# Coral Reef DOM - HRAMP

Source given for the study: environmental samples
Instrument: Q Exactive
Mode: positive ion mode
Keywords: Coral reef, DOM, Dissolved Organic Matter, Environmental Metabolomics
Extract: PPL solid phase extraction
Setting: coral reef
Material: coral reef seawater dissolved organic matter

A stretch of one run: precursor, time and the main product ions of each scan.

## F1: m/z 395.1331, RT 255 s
MAJOR: 109.0650, 157.1015, 169.1014, 185.0966, 189.0911, 199.1119, 201.0913, 211.1125, 213.0915, 215.1068, 225.0924, 225.1279, 227.1076, 239.1069, 241.1226, 243.1012, 243.1391, 253.1234, 257.1169, 271.0972, 271.1325, 285.1120, 285.1472, 303.1227, 313.1068, 313.1431, 331.1177, 331.1547, 341.1405, 349.1273, 359.1109, 359.1522, 363.1571, 377.1202, 377.1693, 395.1317

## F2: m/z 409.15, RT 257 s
MAJOR: 95.0493, 119.0856, 121.0649, 173.0966, 197.0960, 201.0913, 211.1129, 213.1279, 215.1070, 225.0913, 227.1069, 229.1218, 241.1222, 243.1013, 253.1218, 255.1383, 257.1158, 281.1175, 283.1328, 285.1123, 299.1279, 303.1228, 313.1070, 317.1399, 327.1231, 331.1199, 345.1346, 349.1316, 355.1551, 363.1456, 373.1254, 373.1724, 377.1271, 391.1375, 391.1837, 409.1487

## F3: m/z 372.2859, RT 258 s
MAJOR: 114.0915, 146.1176, 242.1751, 259.2016, 355.2601, 372.2863
MINOR: 89.0598, 96.0808, 97.0649, 129.0911, 133.0860, 209.1649, 227.1758, 241.1918, 245.1168, 263.1289, 266.1014, 273.1139, 291.1243, 309.1351, 319.1197, 319.1563, 322.2494, 337.1304, 337.1663, 340.2593, 354.2756, 355.1419

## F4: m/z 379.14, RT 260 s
MAJOR: 157.1007, 201.0905, 227.1064, 241.1222, 255.1009, 255.1384, 269.1169, 271.1330, 273.1127, 273.1438, 287.1277, 297.1117, 301.1075, 315.1229, 315.1600, 333.1345, 343.1184, 343.1550, 361.1305, 361.1691, 379.1385
MINOR: 95.0491, 145.1010, 159.0807, 185.0966, 199.1119, 203.1068, 209.1327, 215.1064, 223.1124, 259.0969, 269.1530, 283.1335, 297.1482, 325.1442, 347.1171

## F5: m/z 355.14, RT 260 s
MAJOR: 109.0649, 133.1011, 135.0804, 145.1011, 157.1009, 159.1174, 161.0965, 173.0963, 175.1118, 177.0908, 185.0960, 187.1116, 189.0910, 199.1115, 201.1279, 203.1070, 213.0910, 217.0867, 217.1224, 227.1071, 231.1016, 245.1176, 249.1096, 259.0952, 263.1273, 273.1120, 277.1071, 291.1227, 301.1067, 301.1426, 309.1331, 319.1177, 319.1540, 337.1288, 337.1675, 355.1362

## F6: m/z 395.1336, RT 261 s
MAJOR: 173.0965, 187.1121, 189.0913, 199.1120, 201.0910, 211.1121, 215.1074, 229.1218, 239.1075, 241.1228, 243.1019, 253.1230, 257.1169, 269.1173, 271.0990, 271.1316, 285.1118, 285.1485, 287.1280, 289.1109, 289.1386, 295.1324, 303.1227, 313.1066, 313.1429, 317.1050, 317.1371, 331.1178, 331.1543, 341.1390, 349.1289, 359.1102, 359.1516, 377.1245, 377.1643, 395.1315

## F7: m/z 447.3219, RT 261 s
MAJOR: 138.1278, 305.2216, 355.2753, 373.2855, 379.2592, 429.3112, 447.3215
MINOR: 107.0854, 151.0755, 155.1544, 201.1274, 212.1649

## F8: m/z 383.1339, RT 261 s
MAJOR: 109.0649, 157.1016, 163.0757, 173.0965, 187.1122, 189.0905, 199.1117, 201.0906, 203.1060, 213.0916, 213.1267, 215.1069, 217.0866, 227.1073, 229.1221, 231.1013, 241.1229, 245.1173, 259.0968, 259.1318, 273.1122, 291.1223, 301.1068, 301.1431, 305.1039, 305.1370, 319.1176, 319.1540, 329.1386, 337.1270, 347.1132, 347.1507, 348.1486, 365.1185, 365.1666, 383.1310

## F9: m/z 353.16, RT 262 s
MAJOR: 95.0492, 119.0853, 145.1014, 157.1012, 159.0809, 159.1171, 163.0393, 171.1172, 173.0962, 187.1120, 199.1122, 201.0912, 201.1277, 203.1066, 215.1068, 217.1225, 229.0860, 229.1223, 243.1013, 243.1378, 247.0952, 257.1164, 261.1113, 271.0982, 271.1331, 275.0894, 289.1069, 289.1435, 307.1179, 307.1553, 317.1017, 317.1385, 335.1128, 335.1518, 336.1445, 353.1583

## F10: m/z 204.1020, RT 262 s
MAJOR: 176.1072, 189.0786, 204.1022
MINOR: 160.0871, 161.0836

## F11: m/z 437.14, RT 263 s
MAJOR: 83.0493, 93.0700, 105.0701, 109.0650, 119.0857, 123.0805, 135.0806, 147.0806, 157.1011, 159.0808, 161.0964, 175.0754, 201.0912, 223.1124, 227.1065, 239.1070, 253.1218, 271.1321, 283.1321, 299.1274, 311.1280, 313.1433, 327.1232, 345.1333, 355.1183, 355.1547, 359.1137, 373.1250, 373.1712, 375.1429, 391.1351, 401.1237, 401.1631, 405.1636, 419.1261, 419.1867

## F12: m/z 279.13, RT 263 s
MAJOR: 84.0446, 91.0543, 136.0758, 143.0816, 144.0656
MINOR: 83.0606, 116.0707

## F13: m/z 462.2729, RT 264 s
MAJOR: 77.0056, 95.0160, 145.0680, 147.0473, 189.0941, 191.0734
MINOR: 121.0316, 165.0579, 235.0997, 409.2259

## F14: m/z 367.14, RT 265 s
MAJOR: 91.0543, 95.0493, 119.0857, 145.1015, 157.1012, 169.1012, 171.1167, 173.0963, 177.0914, 187.1115, 197.0964, 199.1116, 201.0913, 201.1275, 203.1059, 213.1282, 215.1068, 217.1219, 229.1220, 243.1015, 257.1171, 259.1322, 261.1109, 275.1280, 285.1120, 285.1482, 289.1091, 303.1226, 303.1585, 321.1344, 331.1179, 331.1545, 335.1189, 349.1309, 349.1731, 367.1376

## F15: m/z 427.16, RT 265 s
MAJOR: 83.0493, 109.0648, 145.1013, 159.0808, 161.0960, 163.0755, 177.0912, 185.0960, 189.0902, 199.1115, 201.0916, 211.1122, 215.1070, 227.1067, 239.1067, 243.1015, 257.1189, 271.1329, 273.1118, 281.1166, 285.1117, 299.1271, 303.1226, 313.1051, 317.1021, 317.1386, 327.1224, 331.1182, 345.1344, 345.1702, 349.1309, 363.1452, 373.1282, 391.1371, 409.1480, 410.1478

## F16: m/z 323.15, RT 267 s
MAJOR: 93.0698, 119.0857, 133.1012, 143.0858, 145.1014, 157.1012, 159.1169, 161.0966, 171.1170, 173.0961, 177.0909, 185.0966, 185.1330, 187.1119, 189.0915, 199.1120, 201.0923, 203.1066, 213.1282, 217.0869, 217.1220, 227.1071, 231.1008, 231.1377, 241.1225, 245.1159, 249.1112, 259.0952, 259.1318, 277.1086, 277.1446, 287.1278, 291.1324, 305.1027, 305.1414, 323.1532

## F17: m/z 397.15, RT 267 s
MAJOR: 173.0959, 227.1076, 231.1017, 241.1233, 269.1170, 273.1120, 287.1276, 297.1122, 301.1066, 315.1223, 333.1334, 343.1176, 351.1425, 361.1291, 379.1375, 397.1509
MINOR: 145.1010, 159.0804, 175.0757, 185.0965, 199.1122, 201.0909, 203.1067, 215.1071, 229.1217, 243.1384, 245.1172, 255.1011, 259.0960, 291.1230, 305.1386, 315.1581, 319.1177, 337.1260, 343.1549, 379.1867

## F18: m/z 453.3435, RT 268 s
MAJOR: 96.0808, 114.0914, 209.1649, 226.1916, 228.1596, 322.2487, 435.3333, 453.3438
MINOR: 113.1074, 227.1756, 321.2644, 339.2755, 340.2597

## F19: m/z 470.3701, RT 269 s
MAJOR: 114.0914, 209.1649, 322.2487, 435.3332, 453.3438
MINOR: 96.0808, 226.1915, 228.1596

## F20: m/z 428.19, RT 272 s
MAJOR: 173.0960, 201.0909, 215.1070, 227.1076, 229.1223, 241.1229, 255.1021, 255.1378, 269.1168, 273.1120, 283.1322, 285.1121, 285.1487, 287.1274, 301.1067, 301.1428, 311.1269, 315.1227, 319.1171, 329.1007, 329.1387, 333.1333, 346.1339, 347.1118, 347.1492, 351.1451, 357.1334, 365.1227, 365.1615, 375.1055, 375.1442, 375.1823, 393.1159, 393.1554, 411.1268, 411.1737

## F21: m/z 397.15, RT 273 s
MAJOR: 107.0855, 109.0649, 135.0803, 173.0962, 183.1166, 185.0958, 189.0913, 199.1117, 213.0916, 215.1074, 227.1071, 231.1029, 241.1222, 245.1180, 255.1018, 259.0955, 259.1324, 269.1172, 271.1326, 273.1120, 287.1269, 291.1228, 301.1067, 305.1378, 315.1219, 315.1582, 319.1190, 333.1332, 343.1217, 343.1511, 351.1448, 361.1283, 361.1663, 379.1361, 379.1778, 397.1462

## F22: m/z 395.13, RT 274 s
MAJOR: 105.0698, 157.1015, 173.0960, 185.0968, 199.1119, 201.0907, 215.1071, 225.1282, 227.1070, 229.1221, 239.1066, 241.1229, 243.1008, 243.1379, 253.1218, 257.1157, 259.1320, 267.1028, 271.0991, 271.1317, 285.1125, 285.1425, 299.1269, 303.1223, 313.1062, 313.1429, 317.1392, 331.1170, 331.1540, 341.1384, 349.1294, 359.1090, 359.1516, 377.1230, 377.1633, 395.1308

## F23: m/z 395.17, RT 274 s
MAJOR: 109.0646, 143.0856, 159.0806, 173.0967, 187.1114, 197.0963, 199.1120, 201.0912, 211.1123, 215.1071, 229.1221, 239.1074, 241.1220, 243.1023, 243.1382, 257.1171, 271.0993, 271.1308, 285.1141, 285.1460, 289.1065, 303.1233, 313.1064, 313.1428, 317.1081, 317.1349, 331.1171, 331.1543, 341.1389, 349.1286, 349.1662, 359.1108, 359.1513, 377.1234, 377.1629, 395.1706

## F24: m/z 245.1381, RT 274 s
MAJOR: 83.0493, 101.0598, 111.0441, 129.0547, 169.0861, 187.0966, 245.1389
MINOR: 95.0856, 141.0912, 147.0653

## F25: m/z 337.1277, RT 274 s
MAJOR: 95.0493, 107.0857, 109.0648, 119.0856, 135.0805, 145.1014, 157.1016, 159.0809, 159.1170, 161.0964, 171.1169, 173.0962, 175.0758, 185.0963, 187.1118, 189.0916, 199.1118, 203.1068, 213.0910, 217.1222, 227.1070, 229.1229, 231.1005, 231.1367, 245.1164, 255.1391, 259.0947, 273.1128, 273.1487, 291.1233, 301.1078, 301.1436, 305.1457, 319.1195, 319.1568, 337.1271

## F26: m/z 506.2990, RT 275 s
MAJOR: 77.0056, 95.0160, 145.0680, 147.0473, 189.0942, 191.0734
MINOR: 121.0317, 165.0579, 235.0994, 453.2519

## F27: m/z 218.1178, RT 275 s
MAJOR: 202.0863, 203.0941, 218.1179
MINOR: 174.0914

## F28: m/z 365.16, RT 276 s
MAJOR: 93.0699, 107.0858, 109.0650, 135.0807, 157.1012, 159.0808, 161.0960, 169.1010, 171.1167, 173.0965, 199.1121, 203.1065, 211.1117, 213.0915, 213.1279, 215.1072, 227.1070, 229.1219, 241.1232, 255.1006, 255.1378, 259.1313, 269.1173, 273.1125, 273.1448, 283.1331, 287.1278, 301.1082, 301.1433, 319.1178, 319.1555, 329.1389, 333.1430, 347.1128, 347.1510, 365.1602

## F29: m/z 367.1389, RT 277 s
MAJOR: 135.0805, 145.1012, 157.1017, 159.0808, 171.1168, 173.0962, 177.0916, 187.1116, 199.1118, 201.0911, 203.1068, 215.1069, 229.0868, 229.1223, 243.1014, 243.1382, 257.1170, 259.1331, 261.1118, 271.0949, 271.1339, 275.1273, 285.1117, 285.1478, 289.1074, 303.1225, 303.1584, 313.1065, 313.1429, 321.1341, 331.1173, 331.1544, 335.1204, 349.1290, 349.1669, 367.1368

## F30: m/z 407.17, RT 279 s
MAJOR: 93.0702, 95.0492, 95.0855, 105.0700, 107.0856, 111.0441, 123.0803, 145.1015, 153.0552, 157.1009, 159.0805, 161.0964, 201.0913, 213.1278, 227.1076, 241.0862, 251.1069, 253.1231, 255.1378, 257.1166, 269.1172, 283.1324, 297.1480, 301.1443, 315.1233, 325.1438, 343.1210, 343.1556, 361.1272, 361.1668, 371.1507, 375.1530, 389.1143, 389.1663, 390.1566, 407.1719

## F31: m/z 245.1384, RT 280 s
MAJOR: 83.0494, 101.0598, 111.0442, 129.0547, 169.0862, 187.0966, 245.1386
MINOR: 95.0856, 141.0910, 147.0653

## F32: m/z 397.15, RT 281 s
MAJOR: 109.0651, 159.0808, 171.1169, 189.0915, 199.1125, 201.0914, 215.1076, 227.1075, 229.1223, 231.1016, 241.1221, 245.1175, 255.1014, 259.0961, 259.1329, 269.1169, 271.1328, 273.1123, 287.1274, 291.1227, 297.1113, 301.1071, 305.1389, 315.1220, 315.1584, 319.1189, 333.1333, 337.1277, 343.1190, 343.1542, 351.1418, 361.1286, 361.1664, 379.1356, 379.1766, 397.1465

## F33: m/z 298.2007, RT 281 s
MAJOR: 93.0700, 94.0652, 95.0493, 96.0808, 113.0597, 121.0649, 205.1226, 262.1798, 280.1905, 298.2016
MINOR: 107.0855, 109.1011, 119.0857, 137.0597, 145.1015, 150.1277, 153.0911, 159.1174, 204.1383, 222.1493, 263.1277, 280.1260, 281.1391

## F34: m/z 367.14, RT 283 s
MAJOR: 105.0699, 109.0650, 157.1013, 159.0807, 161.0964, 171.1168, 173.0961, 187.1116, 197.0961, 199.1113, 201.0912, 203.1059, 215.1072, 229.1223, 231.1380, 243.1011, 243.1376, 257.1172, 261.1122, 271.0987, 271.1310, 275.1279, 285.1122, 285.1480, 289.1070, 303.1228, 303.1589, 321.1336, 331.1169, 331.1545, 349.1288, 349.1666, 367.1371
MINOR: 201.1277, 213.1277, 217.1221

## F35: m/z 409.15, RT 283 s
MAJOR: 135.0805, 161.0963, 171.1170, 183.1168, 199.1117, 201.0915, 211.1113, 215.1062, 227.1072, 229.1226, 239.1078, 241.1226, 243.1017, 253.1222, 255.1383, 257.1169, 271.1323, 281.1167, 283.1328, 285.1120, 289.1076, 299.1277, 303.1223, 313.1066, 327.1226, 327.1593, 331.1170, 345.1344, 347.1483, 355.1544, 363.1456, 373.1237, 373.1726, 391.1341, 391.1877, 409.1476

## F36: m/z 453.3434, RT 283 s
MAJOR: 100.1121, 209.1650, 210.1490, 226.1917, 435.3332, 453.3438
MINOR: 83.0857, 111.0440, 127.0866, 128.0706, 139.0866, 140.0706, 182.1540, 227.1757, 228.1595, 326.2801, 335.2442, 336.2280, 417.3221

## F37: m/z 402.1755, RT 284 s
MAJOR: 117.0548, 173.0958, 201.0909, 215.1073, 217.1234, 229.1228, 233.1174, 243.1014, 247.0969, 257.1167, 261.1120, 275.0914, 275.1279, 279.1222, 285.1121, 289.1072, 293.1382, 303.1223, 307.1171, 317.1021, 321.0974, 321.1332, 325.1299, 331.1173, 331.1534, 335.1120, 339.1063, 339.1445, 349.1284, 349.1655, 353.1237, 367.1011, 367.1388, 367.1769, 385.1496, 402.1815

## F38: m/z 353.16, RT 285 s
MAJOR: 109.0649, 145.1014, 157.1017, 159.0808, 159.1166, 161.0964, 163.0753, 171.1171, 173.0963, 173.1326, 175.1122, 185.0963, 187.1115, 199.1110, 201.0909, 203.1065, 215.1073, 229.1223, 233.1172, 243.1015, 243.1386, 247.1325, 257.1170, 261.1107, 271.1323, 275.1285, 289.1070, 289.1432, 299.1272, 307.1169, 307.1536, 317.1019, 317.1389, 335.1117, 335.1497, 353.1583

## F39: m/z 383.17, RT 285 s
MAJOR: 145.1013, 161.0965, 171.1171, 173.0964, 189.0910, 199.1122, 213.0920, 213.1276, 215.1069, 217.0858, 217.1230, 227.1078, 231.1015, 241.1231, 245.1178, 255.1011, 259.0966, 259.1331, 269.1172, 273.1127, 273.1447, 287.0916, 287.1277, 291.1232, 301.1070, 301.1429, 305.1022, 319.1177, 319.1546, 329.1381, 337.1280, 347.1125, 347.1501, 365.1167, 365.1632, 383.1674

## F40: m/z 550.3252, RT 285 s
MAJOR: 77.0057, 95.0160, 145.0682, 147.0474, 189.0941, 191.0736, 235.0990
MINOR: 121.0315, 165.0574
